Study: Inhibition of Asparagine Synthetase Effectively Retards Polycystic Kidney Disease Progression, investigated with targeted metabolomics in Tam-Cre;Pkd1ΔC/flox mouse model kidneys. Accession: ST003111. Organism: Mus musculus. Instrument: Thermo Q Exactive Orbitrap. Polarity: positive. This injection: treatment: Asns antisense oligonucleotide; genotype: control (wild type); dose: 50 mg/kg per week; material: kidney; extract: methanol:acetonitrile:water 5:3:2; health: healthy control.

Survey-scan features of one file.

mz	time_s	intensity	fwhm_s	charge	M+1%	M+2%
810.601	123	3.9e6	15	1	53	-
786.601	123	2.9e6	16	1	47	-
808.585	123	2.7e6	18	-	-	-
396.311	124	3.8e6	1	1	23	-
300.290	125	8.8e6	1	1	18	1
496.340	125	1.1e8	2	1	26	4
228.196	125	3.8e6	2	1	13	-
518.322	125	3.4e6	2	1	29	4
296.146	125	3.2e6	2	2	28	-
80.050	126	6.7e6	3	-	-	-
524.371	126	2.8e7	4	-	-	-
372.311	126	9.9e6	1	1	22	3
163.112	126	4.1e6	1	1	11	-
525.375	127	8.0e6	4	1	16	-
85.076	127	2.7e6	2	-	-	-
304.300	127	1.7e8	2	1	23	2
98.512	127	3.8e6	15	-	-	-
398.326	128	8.6e6	2	1	25	3
80.050	128	7.9e6	2	-	-	-
258.279	128	2.6e6	2	1	18	-
806.570	128	1.1e7	18	-	-	-
793.594	128	4.8e6	15	1	25	-
80.050	129	8.0e6	1	-	-	-
448.342	129	6.7e6	2	1	28	4
110.020	129	6.2e6	4	-	-	-
158.154	129	5.6e6	1	1	9	-
415.212	130	7.1e6	1	1	26	3
807.573	130	5.6e6	18	-	-	-
432.238	130	3.8e6	1	1	24	4
424.342	130	2.2e7	2	1	26	4
85.076	130	4.7e6	2	-	-	-
83.061	130	4.2e6	5	-	-	-
522.355	130	3.6e6	4	1	28	-
179.107	132	2.7e6	1	1	11	-
80.050	133	7.2e6	1	-	-	-
110.020	133	5.5e6	1	-	-	-
288.253	134	2.3e7	2	1	17	1
110.020	134	6.1e6	3	-	-	-
80.050	134	1.2e7	5	-	-	-
110.020	135	6.3e6	1	-	-	-
195.102	136	6.8e6	1	1	12	-
83.061	136	5.1e6	2	-	-	-
85.076	136	3.8e6	3	-	-	-
242.284	136	3.8e6	4	1	16	2
400.342	137	1.7e7	3	1	26	3
110.020	137	6.8e6	10	-	-	-
80.050	138	1.2e7	2	-	-	-
502.293	139	2.6e6	2	1	26	4
426.358	140	9.0e6	4	1	26	4
268.300	140	4.0e6	5	1	21	-
634.416	140	2.5e6	2	1	37	7
590.390	140	2.8e6	2	1	33	8
546.364	140	2.7e6	2	1	31	6
502.338	140	2.6e6	2	1	28	6
124.087	140	5.5e6	3	1	6	-
796.542	140	3.7e6	1	1	46	11
85.076	141	8.7e6	4	1	3	-
752.516	141	7.7e6	1	1	47	10
332.331	141	2.6e7	5	1	26	3
708.490	141	1.5e7	1	1	41	10
713.445	141	2.4e6	1	1	41	10
664.463	141	2.2e7	1	1	40	10
669.419	141	3.3e6	1	1	36	9
396.332	142	3.5e6	2	1	20	-
620.437	142	3.5e7	1	1	34	8
625.392	142	4.8e6	1	1	33	6
576.411	142	4.6e7	1	1	34	7
581.366	142	6.9e6	1	1	30	6
352.306	142	6.5e6	2	1	20	2
83.061	142	5.2e6	1	-	-	-
357.261	142	4.0e6	2	1	19	2
335.279	142	2.6e6	2	1	20	-
113.071	143	5.2e6	5	1	7	-
81.045	143	4.6e6	10	-	-	-
532.384	143	5.0e7	1	1	33	5
80.050	143	1.5e7	3	-	-	-
537.340	143	9.6e6	1	1	30	6
488.358	143	4.5e7	1	1	29	5
493.314	143	1.6e7	1	1	29	5
444.332	143	3.9e7	1	1	25	4
449.287	143	2.0e7	1	1	26	4
400.306	144	2.4e7	1	1	24	3
405.261	144	1.6e7	1	1	23	2
383.279	144	2.9e6	1	1	20	-
356.280	144	7.9e6	1	1	20	-
361.235	144	3.8e6	1	1	24	-
124.087	144	3.7e6	1	-	-	-
80.050	145	1.5e7	2	-	-	-
113.071	146	4.4e6	1	1	5	-
99.055	146	3.0e6	1	-	-	-
110.020	147	4.0e6	2	-	-	-
85.076	148	5.1e6	4	-	-	-
110.020	148	2.9e6	2	-	-	-
80.050	149	1.5e7	1	-	-	-
81.045	150	3.0e6	1	-	-	-
326.378	150	3.4e6	5	1	24	3
81.045	150	3.3e6	2	-	-	-
85.076	151	5.4e6	2	-	-	-
83.061	151	5.0e6	5	-	-	-
124.087	151	4.0e6	2	-	-	-
